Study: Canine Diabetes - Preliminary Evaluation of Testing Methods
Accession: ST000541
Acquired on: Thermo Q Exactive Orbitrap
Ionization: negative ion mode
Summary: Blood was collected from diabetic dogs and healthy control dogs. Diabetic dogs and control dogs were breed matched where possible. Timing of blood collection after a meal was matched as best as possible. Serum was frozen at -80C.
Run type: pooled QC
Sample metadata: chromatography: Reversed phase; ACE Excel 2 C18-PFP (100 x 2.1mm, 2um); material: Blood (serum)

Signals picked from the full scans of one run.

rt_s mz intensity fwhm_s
46 279.0527 5.6e6 2
46 233.0108 3.1e6 2
46 188.0248 1.5e6 1
46 278.0563 1.5e6 2
47 164.0387 4.9e6 2
47 212.0621 9.0e5 3
47 200.0154 8.6e5 2
47 135.0299 4.2e7 3
47 174.0883 1.3e7 2
47 210.0651 3.2e6 2
47 131.0826 1.8e6 2
47 232.0468 1.2e6 2
47 192.9884 8.9e5 3
48 197.8079 6.1e6 2
48 195.8109 5.0e6 2
48 146.9466 1.5e6 4
48 152.0483 3.1e6 2
48 157.0366 6.0e6 2
48 200.9652 4.0e6 5
48 110.9699 1.8e6 5
49 89.9910 1.1e6 8
49 161.0091 3.8e6 4
49 256.0593 9.7e5 5
49 152.0023 1.8e6 3
49 99.0085 8.8e5 4
49 174.0458 1.4e6 2
49 199.0378 3.5e7 2
49 179.0561 8.6e6 5
49 184.0745 1.0e6 2
50 207.0508 2.5e6 2
50 282.0828 2.2e6 2
50 209.0665 2.2e7 2
50 207.0148 1.2e6 4
50 191.0561 6.7e6 3
50 132.0302 2.2e6 3
51 105.0191 1.1e7 3
51 149.0455 9.5e6 2
51 100.0037 1.4e6 7
52 75.0082 1.5e6 3
52 233.0779 8.8e5 6
